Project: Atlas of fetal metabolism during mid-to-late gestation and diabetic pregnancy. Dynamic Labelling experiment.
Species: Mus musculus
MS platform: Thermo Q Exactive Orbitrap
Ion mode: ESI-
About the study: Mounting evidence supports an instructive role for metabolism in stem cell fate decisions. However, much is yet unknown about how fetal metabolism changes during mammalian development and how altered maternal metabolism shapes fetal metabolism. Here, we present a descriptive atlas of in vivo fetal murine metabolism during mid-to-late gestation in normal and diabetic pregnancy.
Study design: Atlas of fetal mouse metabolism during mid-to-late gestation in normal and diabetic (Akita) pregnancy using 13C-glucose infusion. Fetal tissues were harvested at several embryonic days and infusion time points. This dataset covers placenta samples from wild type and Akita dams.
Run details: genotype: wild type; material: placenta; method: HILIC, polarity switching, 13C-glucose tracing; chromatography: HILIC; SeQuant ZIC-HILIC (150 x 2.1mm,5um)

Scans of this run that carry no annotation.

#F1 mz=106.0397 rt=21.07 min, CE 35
(55.0464 3)
(64.0179 8)
(65.0132 10)
(65.9777 4)
(106.0397 100)

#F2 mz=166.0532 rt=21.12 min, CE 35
(79.9560 33)
(80.9638 3)
(166.0532 100)

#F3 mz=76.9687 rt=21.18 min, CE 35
(58.9705 2)
(76.9686 100)

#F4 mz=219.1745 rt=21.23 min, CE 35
(196.9499 1)
(219.1745 100)

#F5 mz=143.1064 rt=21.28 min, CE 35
(73.0279 3)
(99.0436 6)
(103.1279 3)
(139.9147 4)
(143.1064 100)

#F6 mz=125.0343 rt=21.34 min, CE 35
(125.0242 20)
(125.0343 100)
(125.0593 23)
(125.0957 27)

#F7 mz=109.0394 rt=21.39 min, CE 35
(64.9242 49)
(68.0128 100)
(75.9361 59)
(83.0490 55)
(85.8833 51)

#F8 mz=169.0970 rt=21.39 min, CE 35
(68.0127 3)
(71.0126 9)
(80.0341 2)
(93.9156 2)
(124.8477 2)
(125.0961 7)
(169.0972 100)

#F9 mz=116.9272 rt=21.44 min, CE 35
(60.9916 1)
(73.0281 6)
(99.0076 1)
(99.9244 21)
(116.9272 100)

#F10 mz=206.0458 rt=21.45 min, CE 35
(71.0378 2)
(79.9560 6)
(166.0532 100)

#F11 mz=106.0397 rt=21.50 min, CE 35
(64.0179 11)
(65.0131 15)
(106.0397 100)

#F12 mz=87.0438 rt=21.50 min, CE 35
(51.0086 7)
(51.7103 7)
(53.2358 7)
(53.3676 8)
(53.4248 7)
(56.7320 7)
(58.8707 7)
(77.8709 8)
(80.7702 7)
(87.0438 100)

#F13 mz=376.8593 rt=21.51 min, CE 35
(59.0366 9)
(166.0528 34)
(205.0470 13)
(306.7933 13)
(324.7902 13)
(336.8669 33)
(354.8796 13)
(358.8493 15)
(376.8607 100)

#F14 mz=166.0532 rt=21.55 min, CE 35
(79.9559 36)
(80.9639 3)
(166.0531 100)

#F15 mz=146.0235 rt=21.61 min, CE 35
(56.2652 43)
(59.3875 48)
(61.4567 51)
(70.3879 46)
(85.0282 90)
(87.0074 100)
(91.1844 78)
(137.1096 61)

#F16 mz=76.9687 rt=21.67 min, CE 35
(58.9706 2)
(59.9659 1)
(76.9687 100)

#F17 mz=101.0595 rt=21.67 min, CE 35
(55.9245 1)
(56.9944 5)
(60.9917 3)
(86.9968 1)
(101.0595 100)

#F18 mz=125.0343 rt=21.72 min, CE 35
(67.0288 21)
(80.0096 12)
(125.0343 100)

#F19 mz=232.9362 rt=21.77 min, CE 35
(214.9268 100)

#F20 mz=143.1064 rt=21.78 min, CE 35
(53.9217 2)
(99.0438 10)
(143.1064 100)

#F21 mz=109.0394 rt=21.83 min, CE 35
(53.7143 54)
(58.8327 62)
(61.6556 55)
(68.0129 75)
(78.3424 64)
(81.5320 58)
(83.0490 100)
(84.0834 63)
(84.5580 56)
(91.7181 56)

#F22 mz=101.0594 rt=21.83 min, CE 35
(51.9699 83)
(53.1796 74)
(59.0124 81)
(66.4595 84)
(66.5839 98)
(92.4298 100)

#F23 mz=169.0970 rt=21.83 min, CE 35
(71.0124 5)
(125.0959 8)
(140.0701 4)
(169.0972 100)

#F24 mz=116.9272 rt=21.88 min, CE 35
(60.9917 1)
(73.0281 6)
(99.0075 1)
(99.9244 21)
(116.9272 100)

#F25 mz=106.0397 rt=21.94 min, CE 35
(64.0179 10)
(65.0130 14)
(106.0397 100)

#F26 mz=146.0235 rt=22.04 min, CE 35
(63.6057 42)
(86.1907 46)
(87.0076 100)
(103.3799 49)
(112.0868 51)
(142.6867 50)

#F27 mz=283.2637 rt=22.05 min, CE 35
(54.2537 3)
(62.6115 3)
(227.5329 4)
(274.9374 7)
(283.2638 100)

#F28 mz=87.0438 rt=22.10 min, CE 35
(53.9293 5)
(55.4413 5)
(59.8537 5)
(63.4381 6)
(87.0437 100)

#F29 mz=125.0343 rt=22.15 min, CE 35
(55.9599 14)
(67.0288 25)
(109.0488 17)
(125.0340 100)

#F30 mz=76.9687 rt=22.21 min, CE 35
(58.9706 2)
(59.9660 1)
(76.9686 100)

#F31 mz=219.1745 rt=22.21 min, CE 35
(141.3415 1)
(197.4534 1)
(219.1746 100)

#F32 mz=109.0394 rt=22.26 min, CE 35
(67.0174 44)
(68.0129 100)
(80.0227 35)
(83.0125 35)

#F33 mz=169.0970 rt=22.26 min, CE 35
(56.9700 2)
(65.0921 2)
(65.9976 2)
(71.0125 6)
(125.0961 6)
(140.0701 3)
(169.0972 100)

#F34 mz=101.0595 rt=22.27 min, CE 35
(55.0541 77)
(55.1309 73)
(62.5903 74)
(72.4843 100)

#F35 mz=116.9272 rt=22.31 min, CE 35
(73.0281 6)
(90.0083 1)
(99.0078 1)
(99.9244 20)
(116.9272 100)

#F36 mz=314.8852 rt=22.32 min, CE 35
(120.0861 2)
(274.8926 13)
(296.8409 4)
(296.8745 89)
(298.8161 2)
(314.8847 100)

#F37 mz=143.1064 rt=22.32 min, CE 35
(78.9984 3)
(99.0440 6)
(99.0801 3)
(118.9408 3)
(125.0597 4)
(129.8728 3)
(143.1063 100)

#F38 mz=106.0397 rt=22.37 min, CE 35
(64.0179 5)
(65.0130 13)
(87.9237 6)
(106.0397 100)

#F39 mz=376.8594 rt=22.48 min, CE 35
(53.9279 10)
(110.9793 12)
(136.9527 12)
(137.9834 13)
(166.0529 29)
(336.8665 35)
(354.8794 15)
(362.1053 16)
(376.8592 100)

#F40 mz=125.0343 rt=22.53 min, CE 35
(67.0287 18)
(90.8977 11)
(125.0344 100)
